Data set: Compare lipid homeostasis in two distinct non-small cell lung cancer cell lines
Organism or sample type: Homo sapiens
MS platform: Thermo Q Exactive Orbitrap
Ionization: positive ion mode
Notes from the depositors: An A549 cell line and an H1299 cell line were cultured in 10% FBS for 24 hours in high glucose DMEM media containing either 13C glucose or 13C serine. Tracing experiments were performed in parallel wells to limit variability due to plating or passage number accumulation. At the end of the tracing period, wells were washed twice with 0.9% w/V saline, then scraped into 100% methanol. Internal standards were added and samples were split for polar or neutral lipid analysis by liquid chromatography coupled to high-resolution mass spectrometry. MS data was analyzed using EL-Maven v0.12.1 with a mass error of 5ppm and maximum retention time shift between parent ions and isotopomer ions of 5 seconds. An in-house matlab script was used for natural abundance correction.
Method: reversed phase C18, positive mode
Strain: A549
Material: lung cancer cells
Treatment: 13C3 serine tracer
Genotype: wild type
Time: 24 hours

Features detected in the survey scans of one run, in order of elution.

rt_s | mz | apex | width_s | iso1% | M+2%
588 | 1065.705 | 5.2e5 | 6 | 57 | 56
588 | 292.102 | 5.1e5 | 9 | - | -
588 | 1047.693 | 4.4e5 | 6 | 72 | 55
588 | 740.855 | 3.0e5 | 7 | 88 | -
588 | 760.858 | 2.2e5 | 4 | 53 | -
588 | 657.234 | 1.9e5 | 8 | - | -
588 | 688.572 | 1.9e5 | 54 | - | -
589 | 508.456 | 1.8e6 | 6 | 31 | -
589 | 1378.782 | 1.7e6 | 5 | 80 | 62
589 | 1356.800 | 1.5e6 | 5 | 82 | 61
589 | 1135.710 | 4.1e5 | 7 | 64 | 56
589 | 381.079 | 2.6e5 | 66 | - | -
589 | 204.086 | 2.5e5 | 4 | - | -
589 | 700.571 | 2.5e5 | 9 | - | -
589 | 1009.447 | 2.3e5 | 4 | 51 | -
589 | 366.139 | 2.0e5 | 13 | - | -
590 | 911.480 | 2.4e6 | 7 | 55 | 16
590 | 849.506 | 1.0e6 | 10 | 52 | -
590 | 595.280 | 9.5e5 | 4 | 27 | -
590 | 969.439 | 4.3e5 | 8 | 63 | 46
590 | 600.236 | 4.1e5 | 4 | - | -
590 | 491.430 | 3.8e5 | 6 | - | -
590 | 425.265 | 2.8e5 | 11 | 30 | -
590 | 996.458 | 2.2e5 | 9 | 60 | -
590 | 905.468 | 2.1e5 | 7 | 49 | -
590 | 1031.431 | 2.1e5 | 6 | 54 | -
591 | 571.396 | 7.1e5 | 5 | 49 | -
591 | 682.561 | 2.9e5 | 9 | 51 | -
592 | 1153.721 | 6.6e5 | 9 | 77 | 56
592 | 771.526 | 4.6e5 | 5 | 35 | -
592 | 520.508 | 3.2e5 | 9 | 40 | -
592 | 361.273 | 2.3e5 | 10 | - | -
592 | 844.614 | 2.3e5 | 10 | 63 | 53
592 | 865.499 | 2.2e5 | 14 | - | -
592 | 758.494 | 2.8e6 | 6 | 45 | 11
592 | 312.325 | 2.6e6 | 5 | 22 | -
592 | 749.543 | 1.2e6 | 6 | 38 | 11
592 | 1178.720 | 7.6e5 | 5 | 55 | 23
592 | 1156.738 | 6.7e5 | 5 | 61 | 24
592 | 334.307 | 5.9e5 | 5 | 21 | -
592 | 1175.702 | 4.7e5 | 6 | 74 | 51
592 | 841.499 | 3.1e5 | 11 | 48 | -
592 | 337.273 | 2.9e5 | 10 | - | -
592 | 523.527 | 2.6e5 | 5 | - | -
593 | 865.643 | 7.6e5 | 6 | 46 | 16
593 | 437.435 | 5.7e5 | 7 | 28 | -
593 | 862.625 | 5.3e5 | 8 | 58 | 48
593 | 580.858 | 4.7e5 | 6 | 77 | -
593 | 579.349 | 3.7e5 | 6 | 75 | -
593 | 1200.702 | 2.9e5 | 6 | 56 | -
593 | 600.854 | 2.3e5 | 6 | 66 | -
593 | 1197.685 | 2.2e5 | 5 | 62 | 59
594 | 365.320 | 1.2e6 | 5 | 28 | -
594 | 606.449 | 3.0e5 | 7 | 39 | -
594 | 847.631 | 2.9e5 | 8 | 46 | -
595 | 523.299 | 7.5e5 | 8 | 43 | 12
595 | 545.280 | 3.9e5 | 9 | 51 | -
595 | 449.359 | 3.1e5 | 8 | - | -
596 | 522.472 | 2.5e5 | 8 | - | -
597 | 447.404 | 8.0e5 | 7 | 30 | -
597 | 647.511 | 8.0e5 | 6 | 37 | -
597 | 464.430 | 5.9e5 | 6 | 34 | -
598 | 776.232 | 9.6e5 | 5 | 63 | 57
598 | 697.458 | 3.0e5 | 5 | 38 | -
598 | 669.493 | 2.5e5 | 6 | - | -
598 | 531.476 | 1.9e5 | 6 | - | -
599 | 459.274 | 3.0e5 | 7 | - | -
599 | 612.162 | 2.0e5 | 7 | 55 | 41
599 | 473.289 | 2.2e6 | 6 | 34 | 5
599 | 495.271 | 1.9e6 | 6 | 41 | 7
599 | 455.278 | 1.4e6 | 6 | 47 | -
599 | 687.568 | 3.9e5 | 61 | - | -
599 | 501.320 | 3.9e5 | 6 | - | -
599 | 490.316 | 3.8e5 | 5 | 45 | -
599 | 441.263 | 3.7e5 | 6 | 29 | -
599 | 429.371 | 3.7e5 | 5 | 40 | -
599 | 483.309 | 3.5e5 | 6 | 36 | -
599 | 409.327 | 3.1e5 | 6 | - | -
600 | 303.304 | 2.7e6 | 6 | 23 | -
600 | 442.326 | 1.5e6 | 5 | 22 | -
600 | 376.297 | 1.4e6 | 6 | 24 | 6
600 | 282.278 | 7.9e5 | 6 | - | -
600 | 697.657 | 6.6e5 | 4 | 47 | -
600 | 268.263 | 4.9e5 | 6 | - | -
600 | 254.247 | 4.5e5 | 4 | - | -
600 | 296.294 | 3.8e5 | 6 | - | -
600 | 478.367 | 3.7e5 | 7 | 49 | -
600 | 892.516 | 3.5e5 | 5 | - | -
600 | 240.232 | 3.1e5 | 6 | - | -
600 | 226.216 | 2.4e5 | 4 | - | -
600 | 418.281 | 2.1e5 | 5 | - | -
600 | 386.398 | 2.0e5 | 10 | - | -
600 | 383.398 | 1.9e5 | 5 | - | -
601 | 425.338 | 1.0e6 | 6 | 31 | -
601 | 268.998 | 8.2e5 | 150 | - | -
601 | 1358.815 | 4.9e5 | 6 | 75 | 81
601 | 367.335 | 4.7e5 | 6 | 26 | -
601 | 1380.795 | 3.5e5 | 6 | 94 | 98
601 | 701.892 | 3.4e5 | 6 | 90 | -
601 | 748.547 | 3.2e5 | 12 | - | -
